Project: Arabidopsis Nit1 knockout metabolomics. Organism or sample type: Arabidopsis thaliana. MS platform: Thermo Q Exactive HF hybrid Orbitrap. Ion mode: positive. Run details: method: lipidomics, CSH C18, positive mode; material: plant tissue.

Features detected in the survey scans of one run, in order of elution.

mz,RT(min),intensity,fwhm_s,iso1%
1003.9192,12.23,5.0e5,2,72
1038.9968,12.24,2.2e6,3,91
613.5719,12.24,1.4e6,2,52
213.1913,12.24,1.0e6,16,-
948.9482,12.24,6.7e5,2,87
1079.0277,12.25,1.5e6,2,79
989.9837,12.26,8.2e5,2,-
397.3836,12.26,7.1e5,3,31
988.9802,12.26,8.0e5,2,-
689.5882,12.26,8.0e5,2,55
227.2068,12.26,5.2e5,18,-
850.6188,12.27,1.3e6,2,70
225.2096,12.29,1.6e6,20,13
1026.9956,12.29,3.3e6,3,69
211.1940,12.29,2.2e6,25,11
681.6348,12.29,2.1e6,5,66
492.4055,12.29,2.1e6,15,34
627.5725,12.29,1.2e6,2,44
1107.0589,12.29,1.1e6,2,80
279.1455,12.29,7.9e5,6,-
532.4404,12.29,6.4e5,34,41
976.9815,12.29,6.0e5,2,74
381.2838,12.29,6.0e5,35,-
1072.9858,12.29,5.8e5,2,-
749.6239,12.29,5.7e5,4,61
121.0287,12.29,5.3e5,31,-
716.6722,12.29,5.1e5,8,50
149.0165,12.29,5.1e5,12,-
698.6617,12.29,5.0e5,2,62
191.0706,12.32,2.4e6,29,-
367.3364,12.32,1.1e6,2,29
850.6193,12.32,8.4e5,2,-
1042.9909,12.32,5.5e5,2,-
1088.0527,12.32,5.3e5,2,98
1055.0273,12.33,1.0e6,3,93
130.1618,12.34,6.5e5,6,-
1100.0143,12.34,5.9e5,2,107
698.6621,12.34,5.7e5,2,-
543.4934,12.34,5.6e5,5,47
1135.0897,12.34,1.8e6,2,101
1005.0114,12.34,8.1e5,2,92
749.6970,12.35,5.5e5,4,-
1049.9616,12.36,4.9e6,2,70
659.6349,12.36,4.6e6,2,50
132.1385,12.36,8.8e5,37,7
1115.0853,12.37,1.7e6,2,105
1129.1015,12.37,5.3e5,2,89
1083.0570,12.37,5.8e5,2,84
1123.0897,12.38,4.2e6,2,86
141.0006,12.38,4.1e6,5,-
1163.1211,12.39,3.1e6,2,83
1033.0431,12.39,1.4e6,2,71
214.1017,12.40,1.3e6,10,-
1137.1060,12.40,5.6e5,2,80
131.1626,12.42,4.4e6,2,-
352.2488,12.42,9.8e5,31,-
1151.1214,12.42,2.5e6,2,89
1191.1521,12.42,1.7e6,2,93
961.8381,12.43,6.8e5,3,69
1061.0722,12.43,5.3e5,2,88
1101.1043,12.44,6.0e5,2,68
141.0006,12.44,4.5e6,11,-
214.1007,12.44,1.4e6,14,-
338.3422,12.44,7.0e5,33,-
131.1626,12.45,4.1e6,3,-
206.0896,12.45,2.7e6,58,-
144.1750,12.46,1.2e6,54,-
151.0276,12.46,5.0e5,20,-
131.1626,12.49,4.4e6,8,-
393.2910,12.49,8.2e5,34,-
121.0287,12.49,5.9e5,21,-
149.0291,12.53,5.2e5,4,-
167.0341,12.54,1.0e6,29,8
209.0812,12.54,3.2e6,29,-
159.0113,12.54,1.7e6,36,4
279.1776,12.54,8.8e5,29,-
265.1441,12.54,5.3e5,29,-
130.1617,12.56,7.0e5,4,-
163.1331,12.58,1.9e6,44,-
279.1415,12.58,8.7e5,59,-
141.0006,12.59,4.2e6,3,-
338.2333,12.59,6.8e5,27,-
281.1654,12.59,2.2e6,58,12
132.1385,12.64,1.0e6,21,-
380.2801,12.65,2.2e6,40,-
323.1971,12.65,1.3e6,19,20
149.0201,12.65,1.1e6,3,-
413.2669,12.68,4.4e6,6,27
579.2937,12.68,5.2e5,5,-
131.1626,12.68,4.6e6,8,-
156.1134,12.68,1.9e6,20,9
216.9230,12.69,3.0e6,3,-
236.0721,12.69,3.0e6,24,-
218.9202,12.69,8.8e5,3,-
129.1025,12.69,8.5e5,14,-
342.8696,12.69,5.3e5,2,-
247.1670,12.70,2.6e6,3,18
420.8856,12.70,1.2e6,2,-
352.8979,12.70,1.1e6,2,-
488.8731,12.70,9.8e5,2,-
429.2409,12.70,6.1e5,2,-
624.8479,12.70,5.2e5,2,-
362.9269,12.71,2.6e6,2,-
430.9144,12.71,2.6e6,2,-
317.1154,12.71,2.6e6,2,14
294.9394,12.71,1.3e6,2,-
498.9020,12.71,1.3e6,2,-
158.9643,12.71,1.3e6,2,-
252.0460,12.71,8.2e5,8,-
556.8612,12.71,7.9e5,2,-
178.0954,12.71,5.8e5,2,-
692.8359,12.71,5.7e5,2,-
242.1210,12.71,2.3e6,4,12
187.0578,12.71,1.7e6,4,18
258.0980,12.71,1.6e6,5,-
300.1451,12.72,2.7e6,6,-
198.9569,12.72,1.3e6,2,-
284.9939,12.72,1.2e6,2,-
200.0741,12.72,1.2e6,5,-
128.9537,12.73,2.4e6,2,-
264.9286,12.73,7.4e5,3,-
362.9269,12.75,1.3e6,4,-
430.9145,12.75,9.6e5,4,-
258.1502,12.75,5.5e5,7,-
352.8980,12.76,6.6e5,5,-
294.9395,12.76,6.1e5,5,-
325.2209,12.76,5.4e5,5,-
420.8857,12.76,5.3e5,4,-
164.9208,12.80,9.6e5,11,-
